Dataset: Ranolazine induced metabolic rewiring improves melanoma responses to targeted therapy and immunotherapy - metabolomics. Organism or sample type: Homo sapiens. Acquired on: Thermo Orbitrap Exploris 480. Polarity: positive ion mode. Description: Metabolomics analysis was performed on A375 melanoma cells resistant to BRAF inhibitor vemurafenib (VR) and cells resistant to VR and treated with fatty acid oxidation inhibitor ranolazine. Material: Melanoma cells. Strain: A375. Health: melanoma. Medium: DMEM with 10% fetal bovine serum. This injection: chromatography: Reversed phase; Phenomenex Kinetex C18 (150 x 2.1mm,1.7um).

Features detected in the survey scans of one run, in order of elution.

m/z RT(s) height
608.567 43 3.0e5
550.608 43 2.9e5
496.738 43 2.9e5
364.829 43 2.0e5
600.658 43 1.8e5
714.579 43 1.8e5
498.735 43 1.4e5
528.656 43 1.4e5
552.605 43 1.4e5
636.587 43 1.3e5
440.777 43 1.3e5
542.700 43 1.2e5
418.777 43 1.2e5
564.585 43 1.2e5
534.647 43 1.1e5
646.570 43 1.1e5
404.800 43 1.1e5
474.739 43 1.0e5
668.523 43 1.0e5
300.816 43 9.9e4
532.697 43 9.6e4
610.611 43 9.0e4
694.594 43 9.0e4
454.754 43 8.9e4
186.912 43 8.9e4
718.573 43 8.4e4
614.635 43 8.1e4
112.896 43 7.9e4
210.134 43 6.7e4
344.845 43 5.9e5
458.765 43 5.6e5
436.783 43 4.0e5
200.907 43 3.6e5
438.780 43 3.6e5
634.638 43 2.2e5
300.863 43 1.9e5
462.759 43 1.6e5
580.721 43 1.6e5
660.662 43 1.5e5
592.653 43 1.4e5
658.665 43 1.3e5
662.706 43 1.0e5
137.071 43 8.8e4
562.588 43 7.7e4
273.962 43 7.5e4
498.718 43 6.9e4
199.990 43 6.9e4
322.863 43 5.1e5
462.806 43 3.3e5
378.824 43 2.6e5
520.765 43 2.5e5
336.840 43 2.2e5
380.821 43 1.9e5
578.724 43 1.8e5
175.090 43 1.7e5
636.683 43 1.1e5
269.248 43 1.1e5
253.216 43 1.1e5
464.803 43 1.0e5
602.703 43 9.7e4
88.039 43 9.1e4
338.837 43 8.3e4
319.950 43 7.6e4
442.821 43 6.6e4
478.780 43 6.0e4
404.848 44 7.1e5
261.131 44 3.8e5
498.783 44 2.1e5
244.896 44 1.7e5
440.825 44 1.5e5
582.765 44 1.2e5
420.822 44 1.1e5
556.742 44 1.1e5
285.298 44 1.0e5
172.170 44 9.7e4
642.721 44 7.0e4
664.703 44 6.9e4
431.942 44 6.6e4
166.086 44 6.0e5
398.840 44 1.6e5
560.783 44 1.5e5
522.762 44 1.4e5
640.724 44 1.0e5
403.248 44 5.5e4
278.881 44 4.3e5
524.806 44 1.2e5
297.967 44 9.3e4
86.060 44 7.4e4
502.825 44 3.7e5
84.044 44 2.6e5
600.802 44 2.2e5
622.784 44 2.0e5
290.001 44 1.2e5
591.973 44 6.0e4
283.019 44 5.9e4
450.032 45 4.1e5
360.884 45 3.6e5
480.843 45 3.2e5
257.267 45 2.1e5
538.287 45 1.7e5
569.991 45 8.9e4
170.042 45 8.8e4
578.820 45 7.5e4
689.950 45 6.3e4
328.941 45 6.1e4
698.779 45 5.6e4
299.014 45 5.1e4
190.972 45 5.0e4
310.087 45 4.3e5
140.011 45 3.6e5
208.982 45 2.9e5
338.902 45 2.2e5
458.861 45 2.2e5
346.047 45 1.1e5
275.053 45 8.1e4
113.000 45 6.9e4
259.021 45 6.8e4
126.022 45 6.6e4
269.101 45 6.1e4
162.076 45 6.0e4
548.009 45 5.5e4
178.086 45 4.8e4
256.890 45 4.6e4
335.064 45 4.5e4
113.116 45 2.1e5
428.037 45 1.8e5
341.003 45 1.7e5
212.043 45 1.5e5
284.099 45 1.1e5
116.995 45 1.0e5
119.090 45 9.5e4
518.296 45 6.7e4
171.101 45 5.8e4
370.839 45 5.4e4
267.059 45 5.3e4
435.295 45 4.8e4
115.050 45 4.8e4
185.117 45 4.7e4
187.000 46 5.1e5
144.982 46 3.4e5
322.993 46 2.5e5
344.215 46 2.0e5
146.980 46 1.8e5
157.026 46 1.3e5
245.077 46 1.1e5
436.879 46 1.0e5
291.907 46 9.6e4
309.089 46 8.4e4
139.003 46 6.4e4
403.250 46 5.7e4
247.092 46 5.6e4
354.867 46 4.6e4
295.227 46 4.1e4
630.071 46 3.9e4
143.082 46 4.3e5
338.065 46 1.9e5
269.211 46 1.4e5
145.026 46 1.2e5
168.990 46 1.2e5
229.907 46 9.2e4
241.216 46 8.5e4
275.935 46 7.8e4
284.266 46 7.4e4
374.043 46 6.6e4
157.085 46 5.5e4
171.005 46 5.3e4
194.118 46 3.8e4
220.118 46 6.4e5
166.053 46 5.3e5
123.055 46 4.0e5
448.291 46 3.3e5
137.046 46 2.4e5
132.066 46 2.0e5
195.123 46 1.2e5
271.093 46 1.2e5
187.126 46 1.0e5
113.035 46 1.0e5
166.107 46 7.1e4
219.134 46 5.0e4
360.047 46 4.9e4
281.051 46 3.9e4
170.154 46 3.8e4
165.055 46 2.3e5
215.016 46 2.1e5
79.021 46 1.9e5
176.055 46 1.8e5
188.035 46 1.2e5
180.069 46 1.1e5
239.149 46 1.0e5
167.090 46 9.2e4
159.028 46 8.3e4
354.097 46 7.8e4
198.037 46 7.3e4
136.076 46 7.2e4
203.139 46 6.1e4
218.139 46 5.9e4
158.045 46 5.6e4
130.123 46 4.4e4
210.017 46 4.2e4
277.014 46 4.0e4
